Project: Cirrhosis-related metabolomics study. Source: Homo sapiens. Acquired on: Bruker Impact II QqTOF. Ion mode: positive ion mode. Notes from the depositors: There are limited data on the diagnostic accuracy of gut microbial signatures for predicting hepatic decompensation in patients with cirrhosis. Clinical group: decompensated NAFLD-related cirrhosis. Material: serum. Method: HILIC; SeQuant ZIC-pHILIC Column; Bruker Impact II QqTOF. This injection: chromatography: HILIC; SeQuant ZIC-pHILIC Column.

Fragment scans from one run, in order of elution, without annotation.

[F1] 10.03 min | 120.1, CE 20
strong (>30%): 74.1
medium (5-30%): 84.0 102.1
weak (<5%): 75.1 118.1 120.1

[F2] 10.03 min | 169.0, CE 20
strong (>30%): 95.1 124.1 141.0 169.0
medium (5-30%): 69.0 70.0 83.1 96.0 96.1 98.0 109.1 126.0 152.0

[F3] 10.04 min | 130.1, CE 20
strong (>30%): 83.1 84.0

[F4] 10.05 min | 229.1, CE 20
strong (>30%): 70.1
medium (5-30%): 114.1 116.1 166.1 229.1

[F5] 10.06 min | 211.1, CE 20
strong (>30%): 197.1

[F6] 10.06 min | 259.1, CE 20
strong (>30%): 81.0 127.1 129.1
medium (5-30%): 159.1

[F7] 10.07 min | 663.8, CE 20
strong (>30%): 118.1 655.3 655.8

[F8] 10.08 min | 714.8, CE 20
strong (>30%): 120.1

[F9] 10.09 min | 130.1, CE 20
strong (>30%): 84.0
medium (5-30%): 83.1 85.1 86.1 130.1

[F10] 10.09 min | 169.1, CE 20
strong (>30%): 124.1
medium (5-30%): 83.1 95.1 109.1 169.0

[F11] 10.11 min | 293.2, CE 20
strong (>30%): 130.1 147.1
medium (5-30%): 84.0 101.1
weak (<5%): 131.1 148.1 276.2

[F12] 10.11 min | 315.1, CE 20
strong (>30%): 169.1
medium (5-30%): 151.1 152.0

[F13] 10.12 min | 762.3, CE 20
strong (>30%): 184.1 616.2 617.2 759.6 760.6
medium (5-30%): 147.1

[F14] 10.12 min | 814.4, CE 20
strong (>30%): 147.1 814.4

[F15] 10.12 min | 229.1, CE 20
strong (>30%): 70.1

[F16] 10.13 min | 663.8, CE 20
strong (>30%): 489.2 655.3 655.8

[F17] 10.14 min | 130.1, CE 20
strong (>30%): 84.0
medium (5-30%): 130.1
weak (<5%): 83.1 85.0 85.1 102.1

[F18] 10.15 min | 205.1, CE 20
strong (>30%): 85.0

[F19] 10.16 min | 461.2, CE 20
strong (>30%): 315.1

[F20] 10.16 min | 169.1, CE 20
strong (>30%): 124.1
medium (5-30%): 83.1 95.1 96.1 109.1

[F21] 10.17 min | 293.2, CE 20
strong (>30%): 130.1 147.1
medium (5-30%): 84.0 101.1 148.1
weak (<5%): 102.1 131.1

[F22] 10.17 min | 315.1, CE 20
strong (>30%): 169.1
medium (5-30%): 151.1 152.0

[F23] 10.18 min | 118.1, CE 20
strong (>30%): 72.1 74.1 118.1

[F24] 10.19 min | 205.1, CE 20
strong (>30%): 85.0

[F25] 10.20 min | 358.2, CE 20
strong (>30%): 212.1
medium (5-30%): 213.1

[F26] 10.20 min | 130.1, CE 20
strong (>30%): 84.0
medium (5-30%): 130.1
weak (<5%): 85.0 85.1 95.0 102.1

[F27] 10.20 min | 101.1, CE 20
strong (>30%): 84.0

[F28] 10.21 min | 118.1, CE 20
strong (>30%): 72.1 74.1 76.0 118.1

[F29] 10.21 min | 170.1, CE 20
strong (>30%): 124.1
medium (5-30%): 83.1 96.1 109.1 125.1 170.1

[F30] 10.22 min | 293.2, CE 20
strong (>30%): 130.1 147.1
medium (5-30%): 84.0 101.1 148.1
weak (<5%): 102.1 131.1 276.2
